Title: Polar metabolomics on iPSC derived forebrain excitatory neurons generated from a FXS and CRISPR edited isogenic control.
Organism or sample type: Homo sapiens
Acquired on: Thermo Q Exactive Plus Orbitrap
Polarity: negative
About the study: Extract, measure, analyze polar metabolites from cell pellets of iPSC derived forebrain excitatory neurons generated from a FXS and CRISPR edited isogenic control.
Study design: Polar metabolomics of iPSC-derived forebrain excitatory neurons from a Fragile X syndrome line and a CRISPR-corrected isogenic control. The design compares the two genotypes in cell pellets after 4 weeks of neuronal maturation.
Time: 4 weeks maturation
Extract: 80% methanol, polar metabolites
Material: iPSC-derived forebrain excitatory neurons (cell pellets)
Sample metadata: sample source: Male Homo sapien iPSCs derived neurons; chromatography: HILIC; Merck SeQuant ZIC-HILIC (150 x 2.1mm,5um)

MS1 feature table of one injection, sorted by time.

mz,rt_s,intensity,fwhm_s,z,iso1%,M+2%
157.086,527,7.7e4,24,-,-,-
387.040,527,5.6e4,8,1,8,-
273.966,527,4.8e4,9,-,-,-
337.051,527,4.7e4,8,1,14,-
353.028,527,4.2e4,7,-,-,-
266.005,527,4.0e4,9,-,-,-
357.133,527,3.2e4,7,-,-,-
381.023,527,4.1e4,9,1,10,-
525.090,527,3.1e4,9,1,14,-
196.062,528,1.5e5,4,-,-,-
174.013,528,1.4e5,11,-,-,-
117.020,528,1.1e5,9,-,-,-
169.051,528,1.1e5,4,-,-,-
135.030,528,1.1e5,9,-,-,-
142.040,528,1.0e5,4,-,-,-
229.084,528,7.3e4,13,-,-,-
135.019,528,7.0e4,29,-,-,-
203.057,528,6.8e4,27,-,-,-
158.054,528,6.0e4,9,-,-,-
227.068,528,4.0e4,9,-,-,-
240.100,528,4.0e4,4,-,-,-
97.162,528,3.9e4,6,-,-,-
256.084,528,3.5e4,4,-,-,-
271.095,528,3.4e4,11,-,-,-
160.070,528,3.4e4,9,-,-,-
365.058,529,1.1e5,9,1,13,-
331.046,529,4.8e4,9,-,-,-
177.047,530,1.2e5,16,-,-,-
152.001,530,7.0e4,25,-,-,-
383.084,530,5.8e4,7,1,6,-
365.046,530,4.2e4,7,-,-,-
294.000,530,4.2e4,6,-,-,-
415.035,530,3.9e4,9,-,-,-
196.022,531,2.0e5,19,-,-,-
304.115,531,1.8e5,10,1,19,-
72.008,531,1.3e5,23,-,-,-
71.012,531,1.3e5,9,-,-,-
393.053,531,9.9e4,8,1,24,-
411.079,531,7.5e4,7,1,11,-
116.006,531,6.1e4,21,-,-,-
409.017,531,4.3e4,4,-,-,-
568.103,531,3.8e4,7,1,20,-
349.089,531,3.6e4,3,-,-,-
606.047,531,3.2e4,4,-,-,-
86.023,533,1.9e5,89,-,-,-
115.075,533,1.8e5,201,-,-,-
105.037,533,1.5e5,20,-,-,-
95.979,533,1.3e5,105,-,-,-
152.046,533,1.2e5,30,-,-,-
100.039,533,1.2e5,107,-,-,-
96.055,533,9.8e4,58,-,-,-
269.116,533,6.0e4,7,-,-,-
230.068,533,5.6e4,9,-,-,-
97.162,533,4.8e4,16,-,-,-
158.081,533,4.7e4,9,-,-,-
96.992,534,1.5e5,13,-,-,-
154.086,534,7.2e4,58,-,-,-
220.084,534,6.4e4,6,-,-,-
253.217,534,4.9e4,4,-,-,-
268.095,534,4.4e4,6,-,-,-
77.968,534,4.0e4,6,-,-,-
262.085,534,3.9e4,4,-,-,-
281.115,534,3.6e4,4,-,-,-
221.104,534,3.6e4,4,-,-,-
273.111,534,3.3e4,4,-,-,-
532.155,534,4.2e4,9,1,20,-
89.042,536,1.3e5,24,-,-,-
74.992,536,8.6e4,20,-,-,-
147.042,536,5.9e4,14,-,-,-
357.107,536,5.6e4,9,1,8,-
247.094,536,3.7e4,11,-,-,-
329.112,537,5.1e4,7,-,-,-
351.094,537,3.8e4,10,-,-,-
116.034,538,5.4e4,100,-,-,-
379.089,538,3.8e4,10,1,9,-
174.060,540,1.3e5,4,-,-,-
329.060,540,8.0e4,10,1,8,-
174.054,540,7.2e4,6,-,-,-
124.039,540,5.2e4,42,-,-,-
227.105,540,4.2e4,6,-,-,-
244.084,540,3.7e4,4,-,-,-
243.075,540,3.4e4,10,-,-,-
228.064,541,2.3e5,15,-,-,-
108.019,541,2.1e5,13,-,-,-
162.066,541,2.0e5,13,-,-,-
93.008,541,1.9e5,16,-,-,-
146.035,541,1.7e5,13,-,-,-
149.046,541,1.7e5,14,-,-,-
110.035,541,1.7e5,22,-,-,-
177.077,541,1.6e5,19,-,-,-
280.036,541,1.6e5,15,1,4,-
119.024,541,1.5e5,14,-,-,-
190.073,541,1.4e5,14,-,-,-
137.035,541,1.4e5,29,-,-,-
214.073,541,1.3e5,13,-,-,-
174.066,541,1.1e5,14,-,-,-
135.055,541,9.9e4,19,-,-,-
185.082,541,9.6e4,20,-,-,-
133.059,541,9.6e4,13,-,-,-
191.057,541,9.5e4,13,-,-,-
211.073,541,9.0e4,11,-,-,-
188.057,541,8.9e4,13,-,-,-
156.056,541,8.7e4,13,-,-,-
183.067,541,8.7e4,22,-,-,-
218.035,541,8.5e4,10,-,-,-
123.019,541,8.5e4,22,-,-,-
119.060,541,8.5e4,11,-,-,-
94.029,541,8.2e4,23,-,-,-
152.046,541,8.2e4,22,-,-,-
155.035,541,7.8e4,11,-,-,-
113.034,541,7.6e4,20,-,-,-
203.093,541,7.3e4,11,-,-,-
199.062,541,7.3e4,14,-,-,-
162.077,541,7.0e4,11,-,-,-
191.093,541,6.8e4,11,-,-,-
89.013,541,6.8e4,7,-,-,-
169.051,541,6.8e4,11,-,-,-
199.073,541,6.4e4,10,-,-,-
151.050,541,6.1e4,19,-,-,-
193.072,541,6.0e4,10,-,-,-
229.084,541,5.8e4,4,-,-,-
212.057,541,5.8e4,10,-,-,-
190.061,541,5.7e4,10,-,-,-
252.100,541,5.7e4,4,-,-,-
203.057,541,5.5e4,11,-,-,-
151.062,541,5.4e4,7,-,-,-
176.057,541,5.3e4,11,-,-,-
79.029,541,5.3e4,10,-,-,-
94.971,541,5.1e4,39,-,-,-
162.030,541,5.1e4,17,-,-,-
242.104,541,4.8e4,5,-,-,-
239.068,541,4.8e4,4,-,-,-
117.074,541,4.7e4,43,-,-,-
147.055,541,4.7e4,11,-,-,-
267.100,541,4.5e4,5,-,-,-
230.068,541,4.4e4,9,-,-,-
187.097,541,4.2e4,30,-,-,-
207.088,541,4.1e4,6,-,-,-
301.065,541,3.8e4,14,-,-,-
246.099,541,3.4e4,4,-,-,-
278.116,541,3.1e4,8,-,-,-
152.011,543,2.4e5,16,-,-,-
196.062,543,9.5e4,16,-,-,-
300.049,543,5.1e4,11,-,-,-
206.958,543,3.4e4,6,-,-,-
215.068,543,3.3e4,6,-,-,-
226.048,543,3.3e4,14,-,-,-
132.024,544,1.1e5,6,-,-,-
205.960,544,9.5e4,13,-,-,-
154.011,544,9.5e4,14,-,-,-
132.024,544,8.1e4,6,-,-,-
155.045,544,3.3e4,13,-,-,-
167.107,544,3.2e4,9,-,-,-
207.955,544,3.2e4,13,-,-,-
137.046,546,5.1e4,10,-,-,-
97.003,546,3.4e4,6,-,-,-
242.068,546,3.3e4,9,-,-,-
520.145,546,4.1e4,11,1,17,-
171.006,547,2.1e5,14,1,11,-
287.050,547,1.3e5,9,1,13,-
334.126,547,7.1e4,13,1,10,-
548.192,547,5.4e4,13,-,-,-
210.078,548,1.3e5,20,-,-,-
138.066,548,1.2e5,14,-,-,-
213.089,548,1.2e5,20,-,-,-
96.055,548,8.7e4,14,-,-,-
159.030,548,7.5e4,16,-,-,-
133.026,548,6.7e4,13,-,-,-
337.078,548,6.7e4,9,1,9,-
230.104,548,6.6e4,3,-,-,-
108.044,548,5.0e4,20,-,-,-
187.024,548,4.9e4,23,-,-,-
185.046,548,4.5e4,19,-,-,-
220.083,548,4.4e4,5,-,-,-
242.944,548,3.4e4,11,-,-,-
140.045,550,7.0e4,16,-,-,-
103.998,550,6.5e4,43,-,-,-
143.035,550,6.4e4,14,-,-,-
232.084,550,6.0e4,4,-,-,-
215.093,550,4.7e4,19,-,-,-
217.073,550,4.5e4,16,-,-,-
215.057,550,3.2e4,7,-,-,-
426.023,551,1.8e5,16,1,9,-
94.037,551,3.4e4,46,-,-,-
576.161,553,3.8e4,11,1,13,-
132.867,554,5.5e4,33,-,-,-
140.071,554,3.7e4,35,-,-,-
151.039,554,3.1e4,25,-,-,-
487.101,556,8.1e4,11,1,22,-
429.058,556,7.7e4,10,1,16,-
415.077,556,7.5e4,13,1,9,-
428.027,556,6.1e4,10,1,12,-
393.095,556,5.7e4,12,1,9,-
98.035,556,4.0e4,12,-,-,-
102.018,556,3.7e4,40,-,-,-
247.094,556,3.1e4,7,-,-,-
87.007,557,2.2e5,10,-,-,-
192.017,557,1.4e5,12,-,-,-
421.065,557,9.9e4,7,1,7,-
120.980,557,6.4e4,12,-,-,-
243.099,557,5.4e4,13,-,-,-
132.019,557,4.5e4,7,-,-,-
604.131,557,4.4e4,9,1,20,18
288.006,557,4.0e4,9,-,-,-
137.046,557,3.4e4,6,-,-,-
273.038,557,3.1e4,12,-,-,-
232.010,559,1.8e5,12,1,2,-
189.003,559,1.2e5,10,-,-,-
177.040,559,6.9e4,29,-,-,-
302.534,559,5.8e4,10,-,-,-
118.021,559,4.0e4,10,-,-,-
443.047,559,3.7e4,10,1,10,-
308.099,559,3.4e4,14,-,-,-
251.004,559,3.3e4,9,-,-,-
73.028,560,1.7e5,22,-,-,-
168.990,560,1.1e5,10,-,-,-
99.007,560,7.4e4,48,-,-,-
103.039,560,7.2e4,16,-,-,-
258.038,560,7.1e4,8,-,-,-
130.022,560,4.5e4,17,-,-,-
272.003,560,3.8e4,13,-,-,-
231.998,560,3.3e4,11,-,-,-
253.992,560,3.3e4,7,-,-,-
613.141,560,9.6e4,10,1,24,-
246.968,560,5.6e4,7,-,-,-
111.008,561,1.6e5,9,-,-,-
203.067,561,1.4e5,12,-,-,-
233.078,561,9.2e4,9,1,4,-
113.054,561,7.3e4,19,-,-,-
203.019,561,4.9e4,13,-,-,-
156.066,561,3.7e4,36,-,-,-
195.050,561,3.4e4,30,-,-,-
628.058,562,3.9e4,12,1,21,-
202.072,563,2.4e5,25,-,-,-
164.046,563,9.8e4,6,-,-,-
158.046,563,8.1e4,12,-,-,-
161.082,563,7.6e4,12,-,-,-
135.030,563,7.4e4,6,-,-,-
146.054,563,7.3e4,4,-,-,-
174.078,563,7.1e4,4,-,-,-
134.071,563,7.0e4,7,-,-,-
151.062,563,6.9e4,6,-,-,-
119.060,563,6.2e4,12,-,-,-
205.072,563,6.0e4,12,-,-,-
138.030,563,6.0e4,12,-,-,-
178.061,563,5.7e4,12,-,-,-
165.040,563,5.6e4,36,-,-,-
189.040,563,5.4e4,16,-,-,-
93.045,563,5.4e4,36,-,-,-
169.051,563,5.1e4,12,-,-,-
126.055,563,5.1e4,55,-,-,-
158.071,563,5.0e4,4,-,-,-
164.082,563,4.9e4,12,-,-,-
83.012,563,4.5e4,23,-,-,-
110.071,563,4.1e4,23,-,-,-
162.030,563,4.1e4,7,-,-,-
220.083,563,3.9e4,5,-,-,-
188.093,563,3.9e4,9,-,-,-
190.062,563,3.9e4,10,-,-,-
79.029,563,3.9e4,12,-,-,-
153.030,563,3.6e4,12,-,-,-
215.093,563,3.4e4,6,-,-,-
165.091,564,6.2e4,38,-,-,-
221.154,564,5.2e4,16,-,-,-
160.024,564,4.5e4,16,-,-,-
167.107,564,3.4e4,16,-,-,-
235.121,566,1.0e5,55,1,19,-
211.097,566,3.9e4,39,-,-,-
77.968,566,3.9e4,12,-,-,-
172.957,567,2.2e5,10,-,-,-
116.927,567,1.2e5,23,-,-,-
74.992,567,9.8e4,29,-,-,-
154.946,567,9.7e4,12,-,-,-
165.018,567,7.7e4,43,-,-,-
162.959,567,5.9e4,12,-,-,-
156.942,567,5.1e4,13,-,-,-
158.081,567,4.5e4,42,-,-,-
194.905,567,4.2e4,22,-,-,-
219.175,567,3.4e4,13,-,-,-
180.957,567,3.2e4,6,-,-,-
122.966,569,3.4e4,6,-,-,-
228.932,569,3.3e4,9,-,-,-
278.013,570,4.6e4,6,-,-,-
198.078,572,2.4e5,9,-,-,-
160.051,572,2.4e5,9,-,-,-
108.019,572,2.3e5,9,-,-,-
177.077,572,2.3e5,9,-,-,-
187.062,572,2.3e5,9,-,-,-
173.046,572,2.2e5,9,-,-,-
144.056,572,2.2e5,9,-,-,-
146.035,572,2.2e5,9,-,-,-
149.046,572,2.1e5,9,-,-,-
119.024,572,2.0e5,9,-,-,-
184.062,572,2.0e5,7,-,-,-
133.040,572,2.0e5,7,-,-,-
173.082,572,2.0e5,9,-,-,-
110.035,572,2.0e5,14,-,-,-
201.077,572,1.8e5,7,-,-,-
216.089,572,1.8e5,9,-,-,-
213.089,572,1.7e5,9,-,-,-
228.089,572,1.7e5,4,-,-,-
146.071,572,1.7e5,9,-,-,-
214.073,572,1.6e5,9,-,-,-
210.078,572,1.6e5,9,-,-,-
225.089,572,1.4e5,3,-,-,-
183.067,572,1.4e5,9,-,-,-
138.066,572,1.3e5,9,-,-,-
164.046,572,1.3e5,9,-,-,-
200.093,572,1.3e5,7,-,-,-
135.030,572,1.3e5,6,-,-,-
108.055,572,1.2e5,9,-,-,-
135.055,572,1.2e5,10,-,-,-
185.082,572,1.2e5,9,-,-,-
166.061,572,1.2e5,7,-,-,-
188.057,572,1.2e5,9,-,-,-
120.019,572,1.2e5,9,-,-,-
212.094,572,1.2e5,9,-,-,-
123.019,572,1.2e5,9,-,-,-
156.056,572,1.1e5,7,-,-,-
200.057,572,1.1e5,7,-,-,-
161.082,572,1.1e5,9,-,-,-
150.030,572,1.1e5,9,-,-,-
152.045,572,1.0e5,10,-,-,-
139.050,572,1.0e5,9,-,-,-
243.100,572,1.0e5,3,-,-,-
229.083,572,1.0e5,16,-,-,-
178.061,572,9.7e4,7,-,-,-
134.071,572,9.5e4,9,-,-,-
237.089,572,9.2e4,6,-,-,-
160.062,572,9.2e4,9,-,-,-
409.060,572,9.2e4,6,1,10,-
138.030,572,9.1e4,9,-,-,-
213.078,572,8.4e4,9,-,-,-
255.100,572,8.3e4,5,-,-,-
142.040,572,8.1e4,7,-,-,-
164.082,572,8.0e4,9,-,-,-
241.084,572,7.9e4,4,-,-,-
170.046,572,7.8e4,7,-,-,-
135.067,572,7.7e4,9,-,-,-
239.105,572,7.6e4,4,-,-,-
242.104,572,7.5e4,4,-,-,-
165.077,572,7.5e4,7,-,-,-
230.104,572,7.2e4,6,-,-,-
226.073,572,7.2e4,4,-,-,-
188.093,572,7.1e4,7,-,-,-
193.072,572,7.1e4,14,-,-,-
172.051,572,7.0e4,9,-,-,-
180.077,572,7.0e4,4,-,-,-
240.089,572,6.8e4,4,-,-,-
253.084,572,6.3e4,3,-,-,-
224.094,572,6.0e4,3,-,-,-
230.068,572,5.9e4,6,-,-,-
223.073,572,5.6e4,4,-,-,-
323.078,572,5.5e4,8,-,-,-
232.084,572,5.3e4,6,-,-,-
251.105,572,5.2e4,4,-,-,-
227.104,572,5.2e4,6,-,-,-
222.078,572,5.1e4,6,-,-,-
267.100,572,5.0e4,3,-,-,-
269.116,572,4.9e4,4,-,-,-
257.115,572,4.8e4,3,-,-,-
227.068,572,4.7e4,4,-,-,-
252.100,572,4.5e4,8,-,-,-
119.034,572,4.1e4,30,-,-,-
220.084,572,4.0e4,3,-,-,-
239.068,572,4.0e4,4,-,-,-
282.111,572,4.0e4,4,-,-,-
167.057,572,3.9e4,20,-,-,-
244.084,572,3.7e4,9,-,-,-
238.085,572,3.5e4,4,-,-,-
100.003,572,3.3e4,10,-,-,-
241.960,572,3.3e4,9,-,-,-
249.089,572,3.3e4,7,-,-,-
235.962,572,3.3e4,4,-,-,-
141.066,572,3.2e4,10,-,-,-
258.100,572,3.2e4,4,-,-,-
266.116,572,3.1e4,4,-,-,-
254.105,572,3.1e4,4,-,-,-
162.066,573,2.3e5,10,-,-,-
85.028,573,2.3e5,25,-,-,-
125.034,573,1.6e5,7,-,-,-
72.992,573,1.5e5,9,-,-,-
275.125,573,8.1e4,9,-,-,-
217.989,573,7.6e4,7,-,-,-
151.050,573,7.3e4,10,-,-,-
161.993,573,6.2e4,9,-,-,-
201.986,573,5.1e4,7,-,-,-
126.030,573,3.7e4,26,-,-,-
297.009,573,3.4e4,6,-,-,-
295.967,573,3.3e4,6,-,-,-
303.013,573,2.1e5,6,1,3,-
356.037,573,1.2e5,6,1,10,-
321.094,573,1.1e5,17,1,16,-
163.024,574,1.3e5,27,-,-,-
145.013,574,1.3e5,13,-,-,-
444.033,574,4.9e4,4,-,-,-
340.998,574,3.5e4,3,-,-,-
334.055,574,3.3e4,6,-,-,-
422.972,575,3.7e4,6,-,-,-
387.078,576,2.1e5,4,1,10,-
